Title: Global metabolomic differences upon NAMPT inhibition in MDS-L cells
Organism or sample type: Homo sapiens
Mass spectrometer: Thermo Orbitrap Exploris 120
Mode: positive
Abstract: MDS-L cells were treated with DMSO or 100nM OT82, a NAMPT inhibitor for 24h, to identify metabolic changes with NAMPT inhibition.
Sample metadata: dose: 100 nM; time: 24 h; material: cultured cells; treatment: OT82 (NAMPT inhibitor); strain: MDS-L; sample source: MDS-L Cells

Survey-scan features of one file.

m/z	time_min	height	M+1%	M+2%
700.314	2.61	3.0e5	42	12
140.082	2.61	1.2e5	-	-
795.263	2.61	1.2e5	40	12
163.098	2.61	9.1e4	-	-
110.071	2.61	7.3e4	-	-
974.959	2.61	5.4e4	-	-
696.343	2.61	3.0e4	31	-
113.071	2.62	4.6e5	-	-
556.442	2.62	4.5e5	29	6
561.398	2.62	3.5e5	37	6
202.135	2.62	1.3e5	12	-
710.395	2.62	1.0e5	41	-
675.262	2.62	7.6e4	39	-
863.250	2.62	7.0e4	47	-
584.474	2.62	5.6e4	44	-
680.348	2.62	3.8e4	-	-
931.238	2.62	3.7e4	45	-
83.061	2.62	4.9e5	-	-
99.055	2.62	4.5e5	-	-
87.092	2.62	2.2e5	-	-
128.118	2.62	1.8e5	-	-
111.092	2.62	1.2e5	-	-
540.447	2.62	1.2e5	32	-
126.103	2.62	1.1e5	-	-
123.079	2.62	1.0e5	-	-
97.076	2.62	7.6e4	-	-
107.061	2.62	7.2e4	-	-
96.068	2.62	6.2e4	-	-
95.061	2.62	5.9e4	-	-
98.071	2.62	5.7e4	-	-
149.082	2.62	3.7e4	-	-
70.065	2.62	2.9e4	-	-
82.053	2.62	2.7e4	-	-
125.107	2.62	2.6e4	-	-
312.363	2.63	6.0e4	36	-
496.421	2.63	3.0e5	27	6
195.123	2.64	2.9e4	-	-
855.207	2.64	3.0e4	77	-
99.055	2.65	2.3e5	-	-
548.301	2.65	1.7e5	39	10
569.230	2.65	1.2e5	29	-
604.364	2.65	5.7e4	43	-
574.317	2.65	2.9e4	44	-
452.395	2.65	3.5e5	27	3
531.274	2.65	1.2e5	48	-
363.311	2.65	1.3e5	24	-
99.092	2.65	3.5e4	-	-
407.277	2.65	2.9e4	-	-
427.246	2.66	1.8e5	24	-
121.966	2.66	1.6e5	-	-
336.311	2.66	1.3e5	21	-
450.322	2.66	1.1e5	29	-
83.061	2.67	3.3e5	-	-
87.092	2.67	3.2e5	-	-
128.118	2.67	2.6e5	-	-
126.103	2.67	1.3e5	-	-
111.092	2.67	1.2e5	-	-
365.346	2.67	1.1e5	10	-
112.087	2.67	7.7e4	-	-
153.113	2.67	6.6e4	-	-
155.129	2.67	6.0e4	-	-
167.129	2.67	4.6e4	-	-
138.103	2.67	4.2e4	-	-
70.065	2.67	3.8e4	-	-
140.118	2.67	3.5e4	-	-
152.118	2.67	3.0e4	-	-
110.522	2.68	4.4e4	-	-
472.828	2.68	3.3e4	-	-
906.826	2.69	4.8e4	-	-
450.815	2.69	3.1e4	68	-
429.261	2.70	5.0e4	-	-
428.802	2.70	2.9e4	48	-
431.280	2.70	2.7e4	66	-
83.061	2.71	1.5e5	-	-
123.079	2.71	6.7e4	-	-
319.284	2.71	4.9e4	-	-
99.055	2.72	1.5e5	-	-
702.537	2.72	6.0e4	36	-
746.563	2.72	2.9e4	51	-
297.240	2.73	2.0e5	16	-
376.319	2.73	6.3e4	18	-
83.061	2.74	3.6e5	-	-
99.056	2.74	2.2e5	-	-
111.092	2.74	7.0e4	-	-
707.492	2.74	3.7e4	-	-
658.511	2.75	1.3e5	40	-
663.466	2.75	8.1e4	32	-
427.246	2.75	8.1e4	29	-
450.321	2.75	6.0e4	30	-
575.413	2.76	2.7e5	32	7
338.342	2.76	2.1e5	25	-
619.440	2.76	1.6e5	36	9
598.489	2.76	3.8e4	44	-
642.516	2.76	2.7e4	38	-
614.484	2.76	2.3e5	36	-
103.956	2.77	8.8e4	-	-
374.303	2.77	6.3e4	24	-
118.086	2.77	1.1e5	-	-
570.458	2.78	3.7e5	33	6
576.332	2.78	8.8e4	47	-
531.387	2.78	3.8e5	31	-
488.364	2.78	2.3e5	15	-
553.257	2.78	7.2e4	41	-
554.463	2.78	7.1e4	40	-
584.314	2.78	2.8e4	-	-
145.170	2.79	1.5e5	-	-
105.954	2.79	4.4e4	-	-
195.123	2.79	3.4e4	-	-
83.061	2.79	5.0e5	-	-
99.055	2.79	4.9e5	-	-
96.068	2.79	7.5e4	-	-
149.082	2.79	4.0e4	-	-
114.074	2.79	3.8e4	-	-
161.082	2.79	2.7e4	-	-
466.410	2.80	3.1e5	29	-
510.437	2.80	1.9e5	28	-
425.288	2.80	1.3e5	24	-
123.964	2.80	1.0e5	-	-
439.383	2.80	1.5e5	17	-
377.326	2.80	1.3e5	23	-
448.363	2.80	5.4e4	-	-
350.327	2.81	2.0e5	20	-
140.068	2.81	6.9e4	-	-
107.061	2.81	5.5e4	-	-
151.096	2.81	4.6e4	-	-
772.526	2.81	2.8e4	-	-
311.256	2.82	2.2e5	20	-
110.522	2.83	4.4e4	-	-
128.118	2.84	3.8e5	7	-
356.285	2.84	2.4e5	12	-
126.103	2.84	2.3e5	-	-
140.082	2.84	2.2e5	-	-
111.092	2.84	1.9e5	-	-
123.079	2.84	1.7e5	-	-
113.107	2.84	1.5e5	-	-
112.087	2.84	1.5e5	-	-
97.076	2.84	1.3e5	-	-
153.113	2.84	1.1e5	-	-
163.098	2.84	9.9e4	-	-
99.092	2.84	9.2e4	-	-
98.071	2.84	8.9e4	-	-
110.071	2.84	8.6e4	-	-
155.129	2.84	7.9e4	-	-
95.061	2.84	7.7e4	-	-
167.129	2.84	7.6e4	-	-
125.107	2.84	6.7e4	-	-
169.145	2.84	6.6e4	-	-
122.071	2.84	6.3e4	-	-
138.103	2.84	6.1e4	-	-
101.108	2.84	6.1e4	-	-
108.068	2.84	5.8e4	-	-
333.300	2.84	5.3e4	-	-
70.065	2.84	5.2e4	-	-
114.103	2.84	5.2e4	-	-
152.118	2.84	5.1e4	-	-
179.093	2.84	5.0e4	-	-
136.087	2.84	4.4e4	-	-
109.076	2.84	4.3e4	-	-
154.134	2.84	4.0e4	-	-
101.035	2.84	3.6e4	-	-
142.134	2.84	3.6e4	-	-
135.079	2.84	3.0e4	-	-
121.064	2.84	2.8e4	-	-
150.103	2.84	2.8e4	-	-
131.082	2.84	2.7e4	-	-
582.208	2.84	3.0e5	50	29
554.176	2.84	1.7e5	35	22
575.106	2.84	1.4e5	36	30
371.101	2.84	5.9e4	-	-
429.261	2.84	5.0e4	-	-
110.522	2.84	4.4e4	-	-
478.411	2.84	3.2e4	-	-
450.379	2.84	3.0e4	-	-
176.106	2.85	3.0e4	-	-
100.040	2.85	2.6e4	-	-
502.293	2.85	3.5e4	-	-
465.371	2.87	7.6e4	36	-
488.447	2.87	8.9e4	31	-
85.076	2.88	5.0e5	-	-
83.061	2.88	2.6e5	-	-
128.118	2.88	1.4e5	-	-
112.087	2.88	5.8e4	-	-
161.082	2.88	3.7e4	-	-
96.068	2.88	3.7e4	-	-
169.145	2.88	3.3e4	-	-
99.055	2.90	2.9e5	-	-
123.079	2.90	9.9e4	-	-
111.092	2.90	6.7e4	-	-
672.526	2.92	3.1e4	43	-
110.522	2.93	4.6e4	-	-
633.455	2.93	3.5e4	36	-
99.055	2.93	2.9e5	-	-
83.061	2.93	2.9e5	-	-
107.061	2.93	5.4e4	-	-
101.035	2.93	3.2e4	-	-
628.500	2.93	5.6e4	34	-
584.474	2.94	9.2e4	38	-
376.319	2.94	2.8e4	-	-
441.189	2.94	2.7e4	-	-
589.429	2.94	7.1e4	-	-
